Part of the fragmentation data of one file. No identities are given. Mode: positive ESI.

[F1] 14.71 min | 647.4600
56.4333 / 24, 57.8444 / 26, 69.5205 / 28, 71.8481 / 28, 87.5621 / 27, 91.3750 / 72, 110.5227 / 27, 142.9504 / 36, 558.9043 / 37, 647.4603 / 999

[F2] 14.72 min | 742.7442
59.0496 / 86, 111.9150 / 61, 163.0758 / 63, 214.8674 / 61, 408.8209 / 84, 426.8292 / 94, 448.8098 / 74, 510.7706 / 496, 528.7791 / 999, 546.7890 / 568

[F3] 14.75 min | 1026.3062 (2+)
225.0437 / 69, 239.0964 / 100, 272.3148 / 58, 285.0110 / 417, 286.0137 / 59, 299.0615 / 489, 300.0638 / 113, 302.0509 / 59, 341.0175 / 65, 355.0699 / 999, 356.0717 / 267, 357.0695 / 108, 359.0294 / 616, 360.0312 / 158, 361.0275 / 80, 371.1017 / 137, 429.0909 / 301, 1353.1150 / 84, 1565.3580 / 104, 1810.8599 / 131

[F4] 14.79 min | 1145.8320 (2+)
223.0641 / 141, 225.0429 / 164, 237.0797 / 710, 238.0799 / 120, 239.0970 / 45, 281.0518 / 90, 285.0099 / 322, 286.0123 / 47, 299.0618 / 410, 300.0638 / 95, 341.0193 / 102, 355.0704 / 999, 356.0710 / 309, 357.0684 / 170, 359.0292 / 510, 360.0294 / 181, 371.1027 / 210, 429.0896 / 277, 430.0907 / 42, 431.0902 / 82

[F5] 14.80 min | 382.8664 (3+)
142.9484 / 84, 164.9303 / 668, 244.8967 / 66, 262.9073 / 203, 266.8786 / 421, 284.8893 / 999, 364.8564 / 46

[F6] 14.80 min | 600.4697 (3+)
133.0862 / 200, 177.1119 / 124, 284.8900 / 51, 386.8392 / 291, 404.8481 / 999, 415.2556 / 376, 600.4689 / 96

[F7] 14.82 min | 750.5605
88.1123 / 999

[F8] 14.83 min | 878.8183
205.7927 / 229, 370.0156 / 246, 430.8451 / 233, 448.4765 / 249, 555.5464 / 250, 577.5158 / 402, 579.5323 / 506, 593.5579 / 245, 605.5482 / 999

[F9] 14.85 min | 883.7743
80.1001 / 44, 90.9144 / 38, 93.0676 / 45, 149.1606 / 41, 220.8542 / 45, 394.7689 / 55, 409.6968 / 50, 549.5894 / 55, 752.0752 / 59, 834.7639 / 53, 883.7734 / 999

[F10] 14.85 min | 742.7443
52.9628 / 47, 59.0496 / 52, 142.9487 / 90, 159.8110 / 52, 267.7441 / 52, 270.1788 / 54, 346.4196 / 74, 364.7063 / 58, 426.8311 / 119, 484.4295 / 60, 510.7675 / 451, 528.7800 / 999, 546.7894 / 912, 629.3396 / 69

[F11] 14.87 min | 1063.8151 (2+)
149.0452 / 69, 223.0633 / 90, 225.0429 / 125, 239.0948 / 96, 281.0518 / 64, 285.0083 / 468, 299.0628 / 493, 300.0634 / 73, 341.0173 / 77, 355.0704 / 999, 356.0707 / 515, 357.0706 / 255, 359.0283 / 550, 359.2961 / 67, 360.0302 / 124, 371.4623 / 63, 429.0911 / 337, 430.0929 / 100, 645.7528 / 98, 964.5247 / 81, 1313.4945 / 85, 1359.8033 / 94

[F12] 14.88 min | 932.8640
90.0414 / 762, 162.0726 / 797, 190.0622 / 824, 381.0266 / 903, 567.9634 / 999, 906.2999 / 937

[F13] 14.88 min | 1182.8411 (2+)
223.0638 / 79, 225.0432 / 80, 237.0795 / 804, 238.0805 / 180, 239.0961 / 56, 285.0094 / 332, 286.0111 / 72, 299.0618 / 439, 300.0633 / 52, 341.0204 / 96, 355.0709 / 999, 356.0717 / 357, 357.0697 / 94, 359.0281 / 480, 360.0314 / 79, 361.0259 / 85, 371.1012 / 62, 429.0930 / 194, 602.2323 / 51, 1021.1808 / 55, 1626.5885 / 64, 1671.9926 / 55

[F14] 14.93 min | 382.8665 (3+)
142.9484 / 89, 164.9303 / 707, 244.8964 / 60, 262.9071 / 194, 266.8786 / 480, 284.8892 / 999, 346.8452 / 47, 364.8561 / 60

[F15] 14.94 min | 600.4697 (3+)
133.0861 / 242, 177.1120 / 158, 284.8892 / 108, 386.8376 / 265, 404.8483 / 999, 415.2543 / 415, 600.4724 / 112

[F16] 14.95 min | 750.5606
88.1123 / 999

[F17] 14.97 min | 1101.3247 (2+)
223.0648 / 57, 225.0428 / 111, 239.0965 / 68, 281.0520 / 90, 285.0101 / 361, 286.0109 / 70, 287.0075 / 56, 299.0612 / 405, 300.0622 / 85, 301.0624 / 54, 341.0208 / 56, 355.0702 / 999, 356.0718 / 351, 357.0697 / 96, 359.0291 / 371, 360.0303 / 254, 361.0270 / 112, 429.0370 / 53, 429.0916 / 216, 430.0908 / 102, 445.1182 / 59, 810.4896 / 56

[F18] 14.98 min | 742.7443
66.0718 / 54, 68.9133 / 50, 91.9691 / 51, 258.1634 / 59, 301.0534 / 56, 330.6603 / 56, 395.0153 / 65, 409.3613 / 53, 426.8277 / 252, 448.8175 / 69, 453.0858 / 63, 492.7589 / 88, 510.7701 / 523, 528.7780 / 999, 546.7897 / 819

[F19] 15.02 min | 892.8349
77.6399 / 864, 88.1125 / 941, 102.8025 / 859, 306.1017 / 999, 323.4622 / 909

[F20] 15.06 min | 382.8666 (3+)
142.9482 / 89, 164.9302 / 664, 244.8968 / 52, 262.9071 / 177, 266.8785 / 403, 284.8891 / 999, 346.8459 / 41, 364.8548 / 51

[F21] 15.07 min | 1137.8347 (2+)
225.0422 / 86, 239.0947 / 62, 266.9988 / 51, 268.9788 / 47, 281.0515 / 66, 285.0102 / 238, 299.0623 / 339, 300.0636 / 63, 341.0190 / 90, 355.0697 / 999, 356.0701 / 295, 357.0709 / 81, 359.0285 / 450, 360.0306 / 191, 361.0281 / 59, 371.1041 / 160, 372.1038 / 42, 429.0890 / 172, 430.0872 / 51, 457.7135 / 42, 458.4472 / 44, 472.6093 / 44

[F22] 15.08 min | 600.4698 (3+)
133.0860 / 234, 177.1120 / 130, 284.8890 / 49, 386.8373 / 313, 404.8480 / 999, 415.2546 / 419, 600.4698 / 127

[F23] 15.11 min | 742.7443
142.9478 / 80, 196.0857 / 55, 209.8837 / 64, 301.1180 / 61, 302.6906 / 59, 426.8272 / 88, 448.8107 / 78, 510.7661 / 523, 528.7795 / 999, 546.7900 / 666

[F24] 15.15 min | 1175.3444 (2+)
221.0850 / 51, 223.0644 / 64, 225.0436 / 112, 281.0524 / 65, 285.0110 / 320, 286.0102 / 50, 299.0623 / 395, 300.0635 / 66, 341.0171 / 69, 355.0703 / 999, 356.0707 / 338, 357.0688 / 196, 359.0272 / 511, 360.0278 / 186, 361.0249 / 90, 371.1024 / 195, 372.1030 / 66, 429.0907 / 220, 431.0898 / 79, 675.6661 / 53, 1429.5647 / 67, 2016.4036 / 69

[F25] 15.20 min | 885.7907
109.9628 / 77, 228.9733 / 90, 282.0870 / 105, 437.6505 / 95, 492.8481 / 121, 566.0812 / 109, 575.8466 / 97, 647.3743 / 108, 885.7913 / 999

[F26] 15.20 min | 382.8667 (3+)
142.9484 / 87, 164.9303 / 672, 244.8966 / 56, 262.9074 / 183, 266.8786 / 451, 284.8893 / 999, 364.8565 / 60

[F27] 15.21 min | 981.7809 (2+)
221.0849 / 281, 223.0632 / 156, 225.0432 / 430, 239.0952 / 487, 240.0960 / 97, 281.0511 / 138, 285.0107 / 138, 299.0614 / 835, 300.0633 / 118, 341.0151 / 116, 355.0699 / 999, 356.0703 / 277, 357.0670 / 285, 359.0287 / 459, 371.1022 / 90, 415.0334 / 120, 429.0899 / 416, 430.0889 / 145, 553.8998 / 82, 750.3999 / 94, 1083.1343 / 93, 1318.6088 / 93

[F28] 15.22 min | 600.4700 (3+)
133.0861 / 215, 177.1119 / 146, 284.8901 / 100, 386.8381 / 285, 404.8483 / 999, 415.2529 / 376, 600.4689 / 90

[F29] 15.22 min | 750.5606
88.1122 / 999

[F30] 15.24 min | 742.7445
121.0160 / 64, 408.8187 / 72, 426.8296 / 121, 492.7585 / 67, 510.7664 / 494, 528.7769 / 999, 546.7919 / 597, 705.0190 / 60

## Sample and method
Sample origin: Homo sapiens
MS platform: Thermo Q Exactive Orbitrap
Study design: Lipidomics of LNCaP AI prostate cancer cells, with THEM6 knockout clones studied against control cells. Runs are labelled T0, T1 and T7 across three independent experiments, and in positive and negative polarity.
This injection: material: LNCaP AI cells; extract: butanol-methanol (1:1); method: positive polarity, reversed-phase C18; chromatography: Reversed phase; Acquity CSH C18 (100 x 2.1mm, 1.7um)
Title: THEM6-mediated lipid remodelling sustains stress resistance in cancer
